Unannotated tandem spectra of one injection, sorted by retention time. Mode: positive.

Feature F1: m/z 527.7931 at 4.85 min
- > 50 %: 136.0768
- 15–50 %: 132.1002 / 185.1291 / 249.1566 / 295.1663 / 455.9068
- ≤ 15 %: 86.0952 / 101.0730 / 137.0802 / 144.0060 / 166.0847 / 211.1496 / 236.1154 / 242.1508 / 243.1302 / 265.1228 / 277.1523 / 284.2000 / 294.1114 / 310.1905 / 310.2119 / 349.1969 / 355.2290 / 373.1829 / 403.2314 / 419.2269 / 419.2543 / 451.4974 / 452.2901 / 461.2846 / 465.9978 / 468.3157 / 518.2958 / 519.2991 / 520.8036 / 526.2871

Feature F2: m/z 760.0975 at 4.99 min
- > 50 %: 215.1378 / 229.1542 / 316.1468 / 760.0972
- 15–50 %: 86.0968 / 120.0797 / 166.0831 / 173.1257 / 203.0665 / 216.1416 / 403.1847 / 518.2095 / 571.2407 / 589.2432 / 590.2463 / 599.3306 / 692.4269 / 692.7383 / 702.3232 / 738.9402 / 753.7589 / 754.0996
- ≤ 15 %: 129.0996 / 230.1577 / 245.1889 / 279.1713 / 371.2284 / 375.1792 / 387.1969 / 486.2377 / 500.1922 / 503.2187 / 635.3927 / 682.4055 / 702.3808 / 742.4083

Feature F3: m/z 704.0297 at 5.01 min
- > 50 %: 120.0805 / 174.0871 / 202.0807 / 349.1492 / 704.0288
- 15–50 %: 207.1111 / 229.1528 / 331.1371 / 350.1516 / 448.2192 / 586.8226 / 660.3499 / 660.8506 / 668.3389 / 698.3593
- ≤ 15 %: 184.0696 / 219.1484 / 235.1076 / 304.1263 / 321.1551 / 332.1221 / 332.1399 / 346.1422 / 431.1903 / 449.2188 / 587.3195 / 636.6818 / 646.3408 / 661.3694 / 668.8391 / 686.3295 / 697.6976 / 698.0229 / 698.6940

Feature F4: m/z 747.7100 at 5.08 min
- > 50 %: 747.7098
- 15–50 %: 104.0525 / 246.0904 / 333.1216 / 703.3716 / 741.7084
- ≤ 15 %: 184.0725 / 201.0694 / 218.0989 / 229.0640 / 230.0654 / 248.0895 / 315.1124 / 316.0990 / 334.1268 / 434.1937 / 435.1728 / 448.2253 / 462.1815 / 463.1745 / 480.1940 / 517.3088 / 522.2959 / 522.8032 / 579.2626 / 580.2609 / 586.8213 / 587.8303 / 660.3523 / 660.8529 / 704.3735 / 716.8918 / 717.8943 / 741.3620 / 742.0382 / 742.3657

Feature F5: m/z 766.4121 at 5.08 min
- > 50 %: 766.4134
- 15–50 %: 129.1029 / 267.1363
- ≤ 15 %: 115.0515 / 120.0728 / 143.1147 / 199.0643 / 201.1249 / 215.1324 / 244.0980 / 320.1293 / 333.2115 / 392.1390 / 413.1735 / 422.8122 / 431.2832 / 456.3263 / 480.3180 / 498.3291 / 543.1833 / 558.2510 / 567.0746 / 584.5922 / 634.8616 / 670.8770 / 690.3773 / 699.8820 / 721.0721 / 729.4030 / 734.3843 / 736.1373 / 736.1652 / 745.4346 / 755.6904 / 757.3546 / 764.0562

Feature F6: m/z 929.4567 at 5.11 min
- > 50 %: 929.4593
- ≤ 15 %: 133.0583 / 143.1139 / 175.0910 / 204.0852 / 217.1146 / 288.2010 / 366.1487 / 373.1893 / 375.1807 / 417.1953 / 428.2277 / 504.2349 / 564.3122 / 597.3062 / 629.7098 / 677.3102 / 677.3958 / 684.9968 / 736.8171 / 780.3405 / 786.0499 / 792.1992 / 804.8840 / 827.9296 / 835.9734 / 836.4548 / 836.9631 / 843.9474 / 853.4907 / 864.9053 / 909.4567 / 926.4827 / 926.9963 / 927.2292 / 927.4844

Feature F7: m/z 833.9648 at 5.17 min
- > 50 %: 450.2350 / 563.3211 / 833.9705
- 15–50 %: 84.0833 / 234.1238 / 262.1238 / 322.1482 / 390.1706 / 451.2398 / 519.2283 / 564.3259 / 662.3861 / 664.3947 / 775.4272 / 775.4733 / 775.9424 / 779.3594 / 780.3735 / 784.4210
- ≤ 15 %: 230.1573 / 375.1957 / 452.2466 / 457.2549 / 503.7656 / 571.2733 / 640.3345 / 673.9022 / 700.6654 / 703.9268 / 746.9238 / 750.3347 / 777.4946 / 793.0606 / 795.4161 / 820.9234 / 832.0914

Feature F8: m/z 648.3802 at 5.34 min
- > 50 %: 217.1379 / 229.1542
- 15–50 %: 230.1568 / 231.0970 / 312.1927
- ≤ 15 %: 104.0558 / 120.0778 / 123.0488 / 127.0884 / 168.0611 / 203.1047 / 215.1429 / 245.1328 / 263.1369 / 298.1604 / 316.1705 / 342.2860 / 357.1755 / 419.7172 / 423.7179 / 427.2573 / 428.2505 / 429.2513 / 450.2506 / 467.2581 / 470.2617 / 496.3141 / 521.2812 / 535.8177 / 539.6097 / 550.2972 / 594.3052 / 598.3517 / 607.3121 / 622.3366 / 640.3804

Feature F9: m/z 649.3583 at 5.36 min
- > 50 %: 217.1373 / 229.1542
- 15–50 %: 104.0545 / 172.1154 / 245.1285 / 485.2751 / 570.3638 / 598.3526
- ≤ 15 %: 86.0971 / 110.0736 / 133.0614 / 173.1267 / 185.0942 / 185.1270 / 187.1463 / 197.1266 / 231.0968 / 231.1568 / 237.1375 / 243.1404 / 315.1663 / 346.1865 / 357.1756 / 383.2248 / 400.2528 / 442.2567 / 457.2826 / 470.2560 / 481.2758 / 486.2569 / 492.3036 / 600.3329 / 623.3438 / 628.3143 / 633.3451 / 645.3190

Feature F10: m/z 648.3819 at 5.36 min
- > 50 %: 229.1545
- 15–50 %: 86.0957 / 217.1367
- ≤ 15 %: 104.0533 / 132.0990 / 173.1227 / 203.1095 / 207.1105 / 215.1327 / 216.1358 / 218.1487 / 227.1740 / 230.1538 / 230.1928 / 231.1599 / 257.1425 / 270.1422 / 284.1974 / 287.1709 / 288.1778 / 315.1669 / 346.1752 / 357.1712 / 379.2366 / 415.1982 / 419.1930 / 428.2545 / 459.2072 / 484.7511 / 485.2743 / 512.2885 / 555.2980 / 598.3644 / 629.3193 / 634.0518 / 640.3770

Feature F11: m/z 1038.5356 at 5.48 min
- > 50 %: 403.1796
- 15–50 %: 404.1877 / 516.2527 / 818.4092 / 1032.5168 / 1038.5349
- ≤ 15 %: 137.0779 / 174.1301 / 229.1504 / 246.1123 / 255.1654 / 361.2715 / 425.1903 / 514.2756 / 628.7815 / 671.3586 / 694.8954 / 707.1299 / 839.4434 / 853.5762 / 861.4051 / 889.1744 / 923.3260 / 928.2267 / 928.7963 / 931.3402 / 931.4784 / 936.8807 / 981.6207 / 999.6467 / 1029.5052 / 1030.0820 / 1030.7839 / 1032.0323 / 1033.8453 / 1036.1125

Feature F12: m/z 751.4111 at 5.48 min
- > 50 %: 739.9040 / 740.1580
- 15–50 %: 739.6563 / 740.4019 / 740.9236
- ≤ 15 %: 86.0994 / 157.1017 / 174.1068 / 187.0736 / 223.0684 / 242.1457 / 303.1283 / 338.2783 / 355.2376 / 358.2001 / 361.2785 / 363.2956 / 399.7057 / 403.1788 / 426.1735 / 516.2897 / 544.3565 / 562.2038 / 577.3683 / 620.3156 / 671.6912 / 686.4095 / 701.1356 / 705.0167 / 720.3619 / 733.9218 / 734.6835 / 739.1532 / 740.6609 / 742.1823 / 748.6249

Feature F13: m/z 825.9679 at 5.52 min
- > 50 %: 434.2398 / 825.9686
- 15–50 %: 262.1186 / 306.1488 / 435.2449 / 519.2222 / 547.3297 / 548.3336 / 646.3902 / 666.2851 / 759.4776 / 760.4872 / 779.3651
- ≤ 15 %: 86.0972 / 101.0713 / 129.1032 / 234.1245 / 235.1236 / 390.1795 / 405.1739 / 436.2421 / 549.3390 / 610.3432 / 647.4133 / 673.9011 / 695.4138 / 738.9166 / 739.4177 / 739.9290 / 761.4753 / 767.4252 / 767.9367 / 768.4226 / 781.3827 / 817.4637 / 817.9508

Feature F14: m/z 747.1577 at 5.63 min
- > 50 %: 184.0736 / 283.1254
- 15–50 %: 182.0802 / 258.1432 / 371.2311 / 605.5400 / 744.5870 / 745.5807
- ≤ 15 %: 98.9876 / 120.0778 / 136.0710 / 145.0602 / 165.0524 / 213.1335 / 230.1455 / 259.1370 / 284.1265 / 327.7169 / 372.2306 / 382.1886 / 441.2247 / 445.7024 / 606.5512 / 641.4088 / 667.7875 / 684.3723 / 686.6245 / 702.3123 / 710.6265 / 715.3687 / 731.3876 / 739.1630 / 743.9114 / 744.4117 / 745.0586 / 745.1433

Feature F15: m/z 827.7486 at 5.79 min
- > 50 %: 136.0749 / 253.1155
- 15–50 %: 184.0747 / 453.2278 / 665.3824 / 707.4558 / 717.3170 / 808.8696 / 825.3519
- ≤ 15 %: 214.1216 / 251.1199 / 299.1669 / 313.1853 / 366.1988 / 413.2476 / 481.2706 / 566.3204 / 571.3199 / 575.6888 / 670.3650 / 678.3038 / 716.8209 / 717.8119 / 725.4602 / 736.4308 / 737.3845 / 737.7045 / 744.0529 / 747.7479 / 752.8430 / 753.3287 / 753.8562 / 798.7222 / 803.0432 / 818.9243 / 825.9641

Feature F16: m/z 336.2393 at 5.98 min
- > 50 %: 129.1026
- 15–50 %: 84.0830 / 186.1216 / 243.1500
- ≤ 15 %: 86.0951 / 111.1170 / 123.0474 / 124.0372 / 140.0914 / 143.0898 / 153.1219 / 157.0928 / 164.9686 / 167.1575 / 171.1090 / 194.8830 / 196.0934 / 206.0892 / 211.2203 / 215.1749 / 219.1404 / 225.1331 / 242.1941 / 244.1453 / 244.1736 / 248.1688 / 265.1675 / 270.1829 / 281.2004 / 299.2091 / 307.2339 / 316.2914 / 319.2340 / 328.1764 / 328.2407 / 330.1033

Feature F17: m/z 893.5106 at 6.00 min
- > 50 %: 229.1552
- 15–50 %: 629.5283 / 631.5594 / 640.3837 / 692.3820
- ≤ 15 %: 220.0826 / 230.1526 / 231.1619 / 243.1685 / 313.2250 / 386.2018 / 499.2832 / 547.2947 / 572.2882 / 576.2957 / 576.8317 / 585.3353 / 623.3320 / 630.1425 / 666.0582 / 672.3558 / 691.8704 / 694.1252 / 698.4064 / 735.9091 / 737.4572 / 765.4344 / 785.4172 / 811.5068 / 812.5587 / 815.2697 / 850.2814 / 868.5125 / 870.5252 / 888.8652 / 891.9646

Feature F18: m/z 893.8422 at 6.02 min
- > 50 %: 229.1536
- 15–50 %: 640.3693 / 735.4039
- ≤ 15 %: 120.0869 / 171.1153 / 230.1566 / 359.1772 / 365.2970 / 385.2361 / 525.7305 / 536.7825 / 579.8078 / 583.3539 / 593.8077 / 606.1999 / 621.8638 / 622.3577 / 629.5390 / 630.5413 / 660.8082 / 692.3912 / 698.4045 / 711.9810 / 726.8882 / 736.4126 / 742.9404 / 754.9104 / 786.9641 / 793.4288 / 797.3345 / 848.9628 / 849.4636 / 857.9849 / 868.4955 / 869.5161 / 879.1219

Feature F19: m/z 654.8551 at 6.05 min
- > 50 %: 120.0786 / 187.1442
- 15–50 %: 101.0675 / 276.1350 / 284.1271 / 343.1992 / 461.2531 / 575.3412
- ≤ 15 %: 84.0427 / 165.0995 / 205.0616 / 216.1404 / 242.1476 / 249.1193 / 315.2062 / 339.1364 / 347.1733 / 369.1904 / 448.2542 / 452.7463 / 462.2452 / 495.7773 / 498.2518 / 532.2814 / 534.7872 / 560.3211 / 576.3510 / 604.8195 / 608.2809 / 611.6750 / 632.3464 / 643.3235 / 646.3860 / 651.3422 / 653.3119

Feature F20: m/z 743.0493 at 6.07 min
- > 50 %: 184.0721
- 15–50 %: 437.1910 / 605.5458
- ≤ 15 %: 101.0707 / 119.0884 / 151.0783 / 155.1063 / 243.1297 / 259.1111 / 267.1225 / 316.1296 / 366.1529 / 386.1643 / 415.2094 / 438.1935 / 447.1392 / 453.1600 / 480.0675 / 508.2549 / 519.7628 / 537.2535 / 549.3156 / 550.2498 / 569.2695 / 601.5088 / 603.5351 / 604.5340 / 606.5488 / 623.3529 / 631.0833 / 654.8207 / 667.9132 / 669.3866 / 696.1362 / 708.9899 / 731.3139

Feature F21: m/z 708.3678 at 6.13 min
- > 50 %: 437.1939
- 15–50 %: 223.0197
- ≤ 15 %: 121.0956 / 136.0748 / 137.0817 / 155.9915 / 184.0701 / 195.0247 / 213.1765 / 219.1335 / 222.1212 / 223.0761 / 240.2256 / 268.2236 / 269.2282 / 270.1442 / 271.1394 / 293.1259 / 313.2695 / 322.1167 / 322.1516 / 325.0785 / 336.2043 / 337.2655 / 344.8398 / 389.2404 / 438.1936 / 438.2944 / 439.1858 / 441.1462 / 453.1657 / 490.2384 / 537.3606 / 672.3495 / 699.9919 / 708.3589

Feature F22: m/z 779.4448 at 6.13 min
- > 50 %: 437.1910
- 15–50 %: 415.2093 / 438.1968 / 591.5758
- ≤ 15 %: 119.0856 / 120.0814 / 129.0997 / 184.0738 / 216.1013 / 217.1376 / 229.1221 / 234.1062 / 245.1370 / 302.1683 / 310.2164 / 346.1757 / 361.2697 / 365.1635 / 367.2156 / 387.2826 / 396.1877 / 418.3051 / 439.1892 / 453.1537 / 454.1581 / 551.7708 / 591.5353 / 638.3640 / 639.5776 / 640.5724 / 641.5992 / 645.3230 / 662.2991 / 702.4208 / 774.9984 / 777.6553

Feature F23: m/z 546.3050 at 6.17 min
- > 50 %: 119.0857
- 15–50 %: 120.0862 / 184.0736
- ≤ 15 %: 109.0667 / 117.0753 / 127.0706 / 129.1007 / 130.1214 / 146.9783 / 167.9795 / 169.0851 / 179.0267 / 182.9414 / 184.9423 / 207.9984 / 232.9882 / 256.0859 / 269.0692 / 277.0750 / 296.0946 / 312.9884 / 320.1925 / 349.9833 / 350.0600 / 362.1714 / 378.3168 / 381.2668 / 391.1622 / 394.6577 / 397.2944 / 437.1915 / 448.2283 / 453.1569 / 489.1293 / 492.1370 / 507.1428

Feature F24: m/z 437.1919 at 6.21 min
- > 50 %: 437.1927
- ≤ 15 %: 121.1121 / 129.1063 / 132.1027 / 169.0856 / 175.0279 / 193.0897 / 195.0510 / 195.9718 / 208.9707 / 209.0856 / 221.0598 / 221.1163 / 243.0943 / 248.9821 / 251.0371 / 292.2970 / 303.1166 / 309.1405 / 312.9544 / 343.1450 / 346.1257 / 349.1614 / 355.2055 / 366.0581 / 379.1675 / 421.1610

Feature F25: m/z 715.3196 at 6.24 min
- > 50 %: 715.3170
- 15–50 %: 339.2890 / 437.1916 / 577.5198
- ≤ 15 %: 121.0803 / 139.0745 / 201.1118 / 204.0919 / 242.1598 / 249.1513 / 255.1051 / 266.8987 / 269.1831 / 326.1238 / 327.1821 / 357.9387 / 369.1870 / 378.2743 / 379.1715 / 390.2285 / 399.0128 / 438.1908 / 470.1584 / 513.2495 / 524.2751 / 551.2136 / 575.5129 / 595.2662 / 613.3681 / 675.7440 / 693.7917 / 700.9720 / 706.8955 / 711.3655 / 712.9822 / 713.0558

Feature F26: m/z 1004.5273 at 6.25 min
- > 50 %: 283.1286 / 414.1671
- 15–50 %: 136.0754 / 415.1661 / 513.2386 / 965.1794 / 965.5006 / 1004.5371
- ≤ 15 %: 267.1172 / 284.1316 / 295.1101 / 343.1978 / 344.1995 / 394.1760 / 396.1580 / 416.1667 / 514.2407 / 689.3633 / 701.2997 / 703.3234 / 858.4102 / 866.4742 / 866.8044 / 867.1408 / 867.4446 / 867.4874 / 910.1376 / 910.4927 / 910.8107 / 911.1537 / 948.5126 / 964.5068 / 964.8272 / 965.8500 / 998.8576 / 999.1912

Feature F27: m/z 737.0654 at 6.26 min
- > 50 %: 136.0769 / 161.0915 / 184.0721 / 277.1545 / 314.1451 / 516.2758 / 518.2957 / 595.8259 / 669.3532
- 15–50 %: 243.1101 / 243.1362 / 249.1606 / 275.1336 / 278.1542 / 302.1373 / 315.1268 / 332.1582 / 348.1881 / 386.1723 / 391.2348 / 403.1907 / 415.2176 / 419.2250 / 427.2348 / 437.1942 / 438.2022 / 485.2611 / 519.2943 / 560.3100 / 569.3088 / 569.8029 / 596.3257 / 631.3717 / 645.3185 / 725.8944 / 726.3972

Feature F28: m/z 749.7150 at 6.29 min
- > 50 %: 184.0730
- 15–50 %: 361.2740 / 605.5538 / 746.5998 / 747.6072
- ≤ 15 %: 104.0531 / 120.0661 / 136.0739 / 164.0108 / 185.0738 / 187.1407 / 249.1564 / 265.1246 / 267.1113 / 277.1524 / 283.1287 / 313.3004 / 335.2188 / 343.1947 / 362.2666 / 364.2603 / 387.2846 / 389.2992 / 390.2765 / 402.7008 / 414.1735 / 437.1967 / 461.2508 / 484.2865 / 560.2687 / 606.5571 / 607.5677 / 609.5222 / 611.5383 / 671.3895 / 706.6945

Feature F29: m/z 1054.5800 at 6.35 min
- > 50 %: 358.1724
- 15–50 %: 359.1753 / 1054.5757
- ≤ 15 %: 86.0951 / 115.0167 / 147.0837 / 189.1628 / 212.1032 / 253.1334 / 327.1479 / 342.1398 / 358.1316 / 358.2744 / 358.3490 / 360.1884 / 443.1932 / 471.2696 / 472.2579 / 478.2744 / 494.3197 / 512.2418 / 517.2935 / 584.3292 / 595.0450 / 643.2811 / 781.9251 / 818.3708 / 882.3830 / 910.4347 / 918.4644 / 919.4540 / 1009.5601 / 1020.8434 / 1048.8975 / 1051.8448 / 1052.0498

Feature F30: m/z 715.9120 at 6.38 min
- > 50 %: 184.0746 / 437.1885 / 715.9067
- 15–50 %: 215.1396 / 302.3065 / 537.1473 / 575.5067 / 577.5114
- ≤ 15 %: 144.1184 / 174.8827 / 184.1052 / 185.0768 / 196.1495 / 243.1332 / 277.1640 / 301.1290 / 325.0770 / 326.1360 / 339.2836 / 341.1441 / 353.2298 / 383.1634 / 418.6968 / 436.2256 / 438.1977 / 442.3078 / 492.2319 / 575.5671 / 576.4883 / 578.5231 / 595.2900 / 607.8336 / 610.8286 / 622.1203 / 657.8818 / 707.4301

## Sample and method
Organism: Homo sapiens
Instrument: maXis
This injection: clinical group: cystic fibrosis; method: Bruker maXis Impact II, C18 reversed-phase LC-MS/MS; material: sputum; extract: ethyl acetate and methanol
Dataset: Longitudinal CF Sputum Samples
